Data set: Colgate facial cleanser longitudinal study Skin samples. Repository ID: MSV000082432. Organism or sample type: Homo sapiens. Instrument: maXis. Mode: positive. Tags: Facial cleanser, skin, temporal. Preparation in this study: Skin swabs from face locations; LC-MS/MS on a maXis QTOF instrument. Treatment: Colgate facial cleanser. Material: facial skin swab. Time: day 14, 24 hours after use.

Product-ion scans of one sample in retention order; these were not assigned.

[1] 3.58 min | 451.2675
strong (>30%): 451.2690 449.2485
medium (5-30%): 449.2127 414.2153 433.2484 189.1155 311.1898 335.1808 431.2574 151.0431

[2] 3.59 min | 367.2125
strong (>30%): 365.1913 365.1354
medium (5-30%): 265.1307 123.0365 249.1051 159.1204 109.1037 205.0499 125.0564 351.1809

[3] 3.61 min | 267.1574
strong (>30%): 267.1544
medium (5-30%): 249.1529 88.1133 237.1108 109.1046 156.0969 218.0954 167.1066 231.1263 232.1374

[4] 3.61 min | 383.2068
strong (>30%): 383.2048 381.2232
medium (5-30%): 291.2256 155.1837 167.0674 223.1068 185.1342 359.1622 153.0912 365.1995

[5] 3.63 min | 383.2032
strong (>30%): 383.2047 167.0660 381.1918 225.1086
medium (5-30%): 196.1066 132.1035 365.2370 219.1039 123.0396 307.0935

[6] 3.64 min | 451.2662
strong (>30%): 451.2707
medium (5-30%): 449.2468 151.1083 351.2220 449.2184 207.1364 434.2601 251.1251 267.1294 156.0773

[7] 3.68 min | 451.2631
strong (>30%): 449.2523 449.2126 433.2720 249.1152 251.1243
medium (5-30%): 206.0583 121.1033 281.1849 207.1369 387.1159

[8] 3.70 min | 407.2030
strong (>30%): 407.2013 251.1230
medium (5-30%): 405.2117 293.1272 265.1319 95.0904 233.1049 177.0525 297.1725 181.0495

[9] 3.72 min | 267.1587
strong (>30%): 249.1437 165.1599 97.0990 191.1062 240.0985 203.1035 251.2001 95.0856 167.0674 251.1730

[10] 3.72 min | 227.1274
strong (>30%): 227.1296
medium (5-30%): 209.1492 167.1082 127.1108 151.1135 174.1370 119.0828 135.1136 211.1252 185.1129

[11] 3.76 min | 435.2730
strong (>30%): 435.2668 433.2157
medium (5-30%): 433.2462 417.2523 191.0745 257.0852 111.0868 241.1500 129.0720 151.1107

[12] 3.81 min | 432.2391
strong (>30%): 432.2375 179.1042 203.1315 199.1277
medium (5-30%): 209.1242 395.1896 249.1399 224.1181 251.1605 276.1689

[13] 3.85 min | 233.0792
strong (>30%): 214.1281 187.1357 217.0801 133.0972

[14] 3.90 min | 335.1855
strong (>30%): 335.1865 277.1785
medium (5-30%): 114.0940 168.1054 261.1737 133.0974 198.0985 231.1102 137.0643 96.0872

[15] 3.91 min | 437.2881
strong (>30%): 437.2901
medium (5-30%): 435.2784 435.2380 222.0905 179.1144 372.1965 177.0873 297.2147 162.0765 233.0768

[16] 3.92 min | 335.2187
strong (>30%): 335.2174
medium (5-30%): 277.1792 333.2252 201.1320 150.0724 161.0632 259.0864 291.2080 333.1602 125.0946

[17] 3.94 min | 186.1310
strong (>30%): 163.1143 186.1329
medium (5-30%): 95.0062 107.0850 149.0999 144.9930 151.0803 133.0658 169.0956 169.1368

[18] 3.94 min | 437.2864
strong (>30%): 437.2845
medium (5-30%): 435.2324 419.2704 167.1034 151.1097 99.0476 234.1261 121.0645 373.1005 379.2329

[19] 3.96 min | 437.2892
strong (>30%): 437.2861
medium (5-30%): 435.2529
weak (<5%): 251.1673 183.1098 435.1436 207.1454 420.2785 192.0789 275.1650 161.0561

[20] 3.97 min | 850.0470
strong (>30%): 808.0042 850.0444
medium (5-30%): 299.9249 675.9947 808.9959 357.1249 167.0743 809.0444 256.9634 203.0776

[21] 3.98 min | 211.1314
strong (>30%): 211.1284 150.0634 135.1166 194.1733 99.0723 126.0658 105.0683 154.0924 97.9678 193.0490

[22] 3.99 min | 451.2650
strong (>30%): 451.2635 449.2551
medium (5-30%): 183.1015 184.0764 225.1058 293.1823 335.1831 393.2236 433.2411 361.2004

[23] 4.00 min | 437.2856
strong (>30%): 437.2898 435.2715
medium (5-30%): 435.2319 217.0939 301.1150 391.2099 419.2067 421.2680 121.9914 209.0674

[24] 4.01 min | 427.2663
strong (>30%): 159.1382 96.0848 317.0861 375.2530 207.1341 211.1367 249.0966 395.2617 125.0545 250.1779

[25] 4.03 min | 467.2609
strong (>30%): 467.2614
medium (5-30%): 251.1289 449.2631 465.2682 252.1213 447.2411 223.1367 233.1135 351.1836 293.1360

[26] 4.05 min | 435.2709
strong (>30%): 435.2731
medium (5-30%): 245.1337
weak (<5%): 433.2585 433.2147 246.1456 137.0959 418.2773 137.0597 419.2711 231.1101

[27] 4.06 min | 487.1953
strong (>30%): 325.1464
medium (5-30%): 485.2399 261.1094 278.0866 276.1810 209.0870 267.1187 97.0999 179.0711 241.1006

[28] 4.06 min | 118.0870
strong (>30%): 118.0867
medium (5-30%): 118.0512 118.4801

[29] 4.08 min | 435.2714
strong (>30%): 435.2736
medium (5-30%): 433.2639 209.0802 433.2151 267.1560
weak (<5%): 275.1557 273.1018 418.2665 339.1837 231.1195

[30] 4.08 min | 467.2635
strong (>30%): 467.2618 465.2604 251.1267
medium (5-30%): 265.1403 447.2639 252.1298 176.1391 293.1378 237.0862 119.0877

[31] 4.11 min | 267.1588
strong (>30%): 267.1548
medium (5-30%): 95.0872 249.1519 251.2387 137.0896 139.0112 167.1013 147.0836 265.1499 233.1453

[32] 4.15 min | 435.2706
strong (>30%): 435.2725
medium (5-30%): 433.2541 231.2228 106.0897 181.0911 165.0850 209.0834 417.2577 227.1304
weak (<5%): 415.2846

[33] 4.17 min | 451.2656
strong (>30%): 451.2638 449.2604
medium (5-30%): 309.1562 291.1568 101.0635 251.1267 449.2224 393.2135 271.0945 335.1965

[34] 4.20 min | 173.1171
strong (>30%): 173.1202 155.1078
medium (5-30%): 137.0935 109.1012

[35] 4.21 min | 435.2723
strong (>30%): 435.2722
medium (5-30%): 417.2672 433.2585
weak (<5%): 267.1837 263.1549 277.1503 191.0963 346.1867 121.0989 140.0654

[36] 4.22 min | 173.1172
strong (>30%): 173.1205 155.1026

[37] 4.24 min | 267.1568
strong (>30%): 267.1552
medium (5-30%): 194.1611 157.0955 109.0645 139.0881 124.0845 233.1931 107.0853 135.1125 202.1107

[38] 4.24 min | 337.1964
strong (>30%): 319.2007 335.1865 335.2194 101.0659 109.0995 247.0835 125.0938 145.1081 298.1158 131.0818

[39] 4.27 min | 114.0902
strong (>30%): 114.0915
medium (5-30%): 113.9643 113.0978

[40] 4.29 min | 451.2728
strong (>30%): 451.2662 245.1378 415.2314 449.2587 449.2797
medium (5-30%): 227.1351 449.2188 233.0866 171.0974 191.1078

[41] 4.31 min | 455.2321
strong (>30%): 239.1229
medium (5-30%): 240.1256 267.1143 453.2407 125.0954 452.2186
weak (<5%): 349.1664 288.1419 133.0852 369.1324

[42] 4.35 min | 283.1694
strong (>30%): 107.0486 189.1237
medium (5-30%): 243.2393 133.0660 265.2602 264.1606 95.0487 263.0819 127.1050 190.1274

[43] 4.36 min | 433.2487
strong (>30%): 433.2517 245.1395 415.2346 227.1304 417.2595
medium (5-30%): 125.0956 397.2177 141.0950 151.1086 399.2115

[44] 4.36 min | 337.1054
strong (>30%): 337.1085
medium (5-30%): 335.1908 267.1413 309.1289 179.1295 211.0941 292.1911 335.2196 275.1726 193.1188

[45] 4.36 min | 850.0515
strong (>30%): 808.0032 850.0511 809.0140
medium (5-30%): 675.9947 543.9506 417.1678 655.9948 187.0899 193.0837 197.0892

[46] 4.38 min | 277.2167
strong (>30%): 150.0615 208.1235 119.0856 274.1432 277.2202 233.1263 241.1384 230.0030 259.1341 155.1020

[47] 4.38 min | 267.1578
strong (>30%): 267.1551
medium (5-30%): 121.0993 191.1367 139.1179 207.1386 167.0970 223.1299 249.1037 97.0989 260.1661

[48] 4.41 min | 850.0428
strong (>30%): 807.9977
medium (5-30%): 850.0535 809.0000 675.9862 167.0681 181.0457 431.9503 319.9319 324.1739 297.9296

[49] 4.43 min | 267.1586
strong (>30%): 267.1558
medium (5-30%): 249.1364 231.1341 249.1908 227.1045 245.0559 165.1649 182.0558
weak (<5%): 207.1315 139.0941

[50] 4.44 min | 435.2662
strong (>30%): 433.2622 165.0836 420.2470 401.2530 209.0907 85.0657 176.1215 399.2401 93.0681 166.0643

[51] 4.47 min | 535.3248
strong (>30%): 535.3234 533.3154
medium (5-30%): 533.2644 333.2216 483.2978 389.2099 152.0760 183.0953 163.1133 191.1078

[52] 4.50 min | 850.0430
strong (>30%): 808.0057
medium (5-30%): 850.0417 675.9771 809.0055 237.1509 655.9836 339.9388 480.2581 223.0726 509.3000

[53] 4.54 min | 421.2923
strong (>30%): 421.2949
medium (5-30%): 403.2753 419.2419 419.2774 419.3015 405.2257 401.2666
weak (<5%): 189.0961 403.2388 312.1913

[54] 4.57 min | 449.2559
strong (>30%): 449.2614
medium (5-30%): 447.2639 431.2830 278.0944 191.0715 333.2098 312.2239 334.2041 158.1049 210.1460

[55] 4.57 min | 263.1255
strong (>30%): 263.1275
medium (5-30%): 261.1067 203.0320 99.0391 227.1497
weak (<5%): 194.0255 221.1176 191.0392

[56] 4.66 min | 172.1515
strong (>30%): 128.1068 142.1230 170.1586 114.0904 155.1303 172.1505
medium (5-30%): 135.0789 168.1360 156.1379 111.0775

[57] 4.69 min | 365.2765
strong (>30%): 365.2764 159.1196
medium (5-30%): 149.0974 240.2281 262.2144 309.1863 123.0213 243.1889 175.1331 283.2061

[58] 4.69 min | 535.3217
strong (>30%): 535.3205 533.3042
medium (5-30%): 419.2388 461.2585 335.1923 393.2367 518.3234 303.1574 477.2879 341.2074

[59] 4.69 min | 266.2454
strong (>30%): 240.2326 139.0804 101.0565 213.1646 244.9016 85.0675 221.1081 109.0620 248.1365 142.0935

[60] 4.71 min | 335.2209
strong (>30%): 94.0294 149.0535 197.1106 163.0688 313.0691 276.1908 227.1994 168.0736 257.1494 177.1336

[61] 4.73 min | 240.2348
strong (>30%): 195.0960 221.1255 199.0842 143.1420 200.2118 125.1258

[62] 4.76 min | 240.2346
strong (>30%): 240.2321
medium (5-30%): 223.2013 99.0423 200.2015 183.1762 113.0990 163.0756 181.1634 223.1758 224.2003

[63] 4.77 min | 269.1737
strong (>30%): 269.1734 240.2364
medium (5-30%): 243.1994 223.1378 254.2555 211.2100 247.2219 149.1332 197.1207 172.1306

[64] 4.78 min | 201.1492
strong (>30%): 173.1183 183.1050 111.0787 143.1092 159.1125 109.1053 102.0912 158.1609 159.9667

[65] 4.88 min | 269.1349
strong (>30%): 269.1357
medium (5-30%): 267.1626 157.1243 252.1710 251.1612 199.1149 109.1010 267.2141 83.0470 213.0704

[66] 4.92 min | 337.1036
strong (>30%): 337.0997
medium (5-30%): 335.2138 131.0910 193.0979 261.1528 230.1642 155.1035 319.2572 257.0288 291.1385

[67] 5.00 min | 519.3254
strong (>30%): 519.3278
medium (5-30%): 517.3098 136.0826 403.2511 177.0957 517.2703 265.1405 99.0424 501.3070 405.2622

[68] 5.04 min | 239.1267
strong (>30%): 239.1273
medium (5-30%): 99.0461 109.1046 167.1448 97.1013 137.0978 237.2176 163.0724 139.1143 162.9039

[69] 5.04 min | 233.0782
strong (>30%): 233.0806
medium (5-30%): 198.1982 123.0743 217.1608 192.0514

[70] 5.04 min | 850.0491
strong (>30%): 808.0014 850.0531
medium (5-30%): 809.0029 299.9273 675.9930 319.9397 227.9350 847.5044 676.9751
weak (<5%): 695.9774

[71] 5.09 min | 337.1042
strong (>30%): 337.1088 335.2193
medium (5-30%): 245.2000 183.1350 99.0419 331.2364 107.0849 196.1078 319.2253 335.1800

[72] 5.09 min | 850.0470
strong (>30%): 808.0029 675.9792
medium (5-30%): 850.0573 809.0013 655.9708 245.0989 563.9547 278.1824 536.2845 196.0730

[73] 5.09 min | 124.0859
strong (>30%): 124.0843
medium (5-30%): 105.9518

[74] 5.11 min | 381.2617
strong (>30%): 381.2588
medium (5-30%): 379.2321 121.1026 335.2435 131.0886 153.0899 239.2057 303.1961 363.2477 255.2054

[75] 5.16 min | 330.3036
strong (>30%): 294.2810 295.2807
medium (5-30%): 330.2987 312.2823 118.0898 293.2238 282.2974 163.1074 289.1384 167.1065

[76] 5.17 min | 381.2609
strong (>30%): 381.2578
medium (5-30%): 379.2056 209.1219 189.1358 203.1428 191.1117 95.0837 336.2198 143.1039 345.2128

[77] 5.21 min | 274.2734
strong (>30%): 256.2597 113.0979 99.0417 111.1165 237.1847
medium (5-30%): 257.1867

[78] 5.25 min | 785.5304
strong (>30%): 268.2631 371.3258
medium (5-30%): 372.3291 269.2661
weak (<5%): 373.3341 270.2682

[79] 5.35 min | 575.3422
strong (>30%): 299.1672
medium (5-30%): 575.3418 397.2439 573.3069 297.1690 555.3243 301.1841 384.2027 435.2419 233.0784

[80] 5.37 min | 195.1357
strong (>30%): 195.1384 133.1049 177.1261 109.1028
medium (5-30%): 99.0760 167.0733

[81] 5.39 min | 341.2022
strong (>30%): 107.0713
medium (5-30%): 187.0296 163.0797 89.0597 299.1615 261.2613 109.0665 171.0866 196.1789
weak (<5%): 339.2173

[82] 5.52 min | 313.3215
strong (>30%): 313.3240 268.2655 149.0622
medium (5-30%): 293.2157 311.2218 269.2661 105.0342 295.2285 223.0672 241.1757

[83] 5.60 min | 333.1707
strong (>30%): 253.2141
medium (5-30%): 317.2155 315.2303 254.2292 99.0803 193.1234 331.3142 133.0829 155.1024 189.1696

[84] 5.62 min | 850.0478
strong (>30%): 808.0025 850.0479
medium (5-30%): 809.0042 543.9610 675.9959 655.9803 563.9643
weak (<5%): 247.9329 175.9891 809.9975

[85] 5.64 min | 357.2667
strong (>30%): 357.2624
medium (5-30%): 355.1487
weak (<5%): 339.2661 327.2100 95.0491 201.1499 185.1375 276.2014 167.1368 173.1307

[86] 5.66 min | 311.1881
strong (>30%): 293.2115
medium (5-30%): 294.2134 275.1988 295.2221 142.9988
weak (<5%): 85.1009 105.0678 170.1971 99.0898 193.1250

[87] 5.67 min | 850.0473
strong (>30%): 808.0045 850.0463
medium (5-30%): 809.0084 542.3290 675.9776 563.9686 543.9605 319.9324 250.9170 693.9968

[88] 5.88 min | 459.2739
strong (>30%): 319.2847 363.3102 195.1220
medium (5-30%): 380.3395 320.2924 364.3145 381.3524 151.0968 365.3094 257.2509

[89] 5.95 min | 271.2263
strong (>30%): 271.2297
medium (5-30%): 149.1313 111.1201 225.2272 115.0772 217.1913 253.2103 96.0865 235.2084 139.1055

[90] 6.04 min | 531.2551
strong (>30%): 531.2623
medium (5-30%): 451.3616 452.3656
weak (<5%): 283.1790 407.2823 412.3453 133.0825 207.0526 411.3081 193.0807

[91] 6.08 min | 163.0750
strong (>30%): 163.0758 105.0338

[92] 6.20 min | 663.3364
strong (>30%): 663.3348
medium (5-30%): 583.4413 365.1346 543.3843 584.4432
weak (<5%): 177.1115 366.1388 544.3923 585.4476 257.2516

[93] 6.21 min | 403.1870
strong (>30%): 163.0732
medium (5-30%): 105.0323 164.0793
weak (<5%): 106.0340 401.2665 358.2403 354.3018 343.1521 175.1393 95.0805

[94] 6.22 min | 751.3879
strong (>30%): 751.3918
medium (5-30%): 631.4440 671.4956
weak (<5%): 632.4440 672.4936 651.4497 650.4547 652.4557 749.4346 748.4472

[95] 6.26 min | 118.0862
strong (>30%): 118.0852
medium (5-30%): 117.9593

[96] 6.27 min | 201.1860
strong (>30%): 201.1823
medium (5-30%): 103.0764
weak (<5%): 117.0928 89.0529 183.1706 181.1653 96.0879

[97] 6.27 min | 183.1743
strong (>30%): 183.1720 85.1011 95.0871
medium (5-30%): 81.0727 165.0953 99.0806 177.9743 141.9581 93.0684 109.1057

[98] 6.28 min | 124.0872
strong (>30%): 124.0862
medium (5-30%): 97.0965

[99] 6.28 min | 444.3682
strong (>30%): 444.3718
medium (5-30%): 89.0559 111.1191 255.1935 248.1406 145.0614 127.1494 193.1186 215.1812 427.2886

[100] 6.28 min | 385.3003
strong (>30%): 385.2981
medium (5-30%): 383.2867 383.2455 213.1473 159.0741 367.2860 149.1391 307.1834 342.2191 163.1449

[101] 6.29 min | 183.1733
strong (>30%): 95.0836 109.1003 85.1000
medium (5-30%): 159.9701 155.0397 97.0951 123.1188 98.1130 165.1235 99.0788

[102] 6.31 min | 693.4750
strong (>30%): 693.4778
medium (5-30%): 691.4595 383.1922 691.3873
weak (<5%): 105.0696 424.1982 335.1853 391.2344 169.0906 179.1119

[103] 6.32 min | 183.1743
strong (>30%): 95.0833 183.1712
medium (5-30%): 100.0406 83.0836 109.0977 165.0909 85.0973 139.0818

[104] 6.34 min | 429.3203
strong (>30%): 429.3192
medium (5-30%): 310.3113 133.1020 324.3180
weak (<5%): 176.1177 311.3138 257.1337 179.0650 147.0779 203.1940

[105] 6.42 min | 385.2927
strong (>30%): 385.2975 383.1830
medium (5-30%): 211.1760 232.1061 148.1209 359.2201 383.3346 358.2196 153.1275 191.1205

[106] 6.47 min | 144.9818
strong (>30%): 144.9797
medium (5-30%): 121.9607 103.9560 131.9603 122.0324

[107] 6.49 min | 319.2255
strong (>30%): 319.2225
medium (5-30%): 151.0998 135.1162 303.2300 239.1634 249.1537 277.1867 283.2712 226.1792 245.1475

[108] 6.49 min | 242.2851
strong (>30%): 242.2865
medium (5-30%): 205.1919 105.0747 223.1669 207.1366 195.1466 177.1373 225.2133 200.2058

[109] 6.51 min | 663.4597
strong (>30%): 663.4624
medium (5-30%): 363.2444
weak (<5%): 364.2430 661.3947 184.0743 261.1540 661.4636 331.2633 661.4915 323.1790

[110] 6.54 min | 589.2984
strong (>30%): 589.2986
medium (5-30%): 469.3459 509.4140
weak (<5%): 587.3719 587.3444 283.1429 485.3420 511.3513 287.1357 307.1697

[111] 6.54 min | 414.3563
strong (>30%): 414.3530
medium (5-30%): 85.0273 355.2792 123.1183 227.1289 239.2377 157.1169 316.1579 179.1077
weak (<5%): 363.1168

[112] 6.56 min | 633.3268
strong (>30%): 633.3226
medium (5-30%): 513.3701
weak (<5%): 553.4282 265.0976 514.3773 631.4185 630.3984 337.1058 239.0841 371.2278

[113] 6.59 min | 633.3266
strong (>30%): 633.3218
medium (5-30%): 553.4163 199.0879 279.1957 163.0727 161.1237 267.1660 631.4061 143.1113 223.1334

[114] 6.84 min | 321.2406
strong (>30%): 165.1268 319.2223 127.0725 133.0971 191.1433 151.1098 131.0890 99.0851 297.1748 119.0841

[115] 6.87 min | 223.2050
strong (>30%): 223.2024
medium (5-30%): 205.1961 121.1001 163.1149 195.1110 163.1472 107.0827 136.1206 137.9605

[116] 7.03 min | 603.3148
strong (>30%): 603.3204 523.4300
medium (5-30%): 524.4301 483.3641
weak (<5%): 329.3095 177.1125 327.2071 285.2826 601.3843 484.3765

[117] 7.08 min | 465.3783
strong (>30%): 383.3071 465.3840 283.1778 177.1113 349.2191
medium (5-30%): 279.1730 384.3052 315.2960 223.0670 133.0830

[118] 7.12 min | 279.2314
strong (>30%): 243.2140 149.0305 165.1284 109.0957 153.1212 223.1372 240.1609 139.0781 162.1370 261.2282
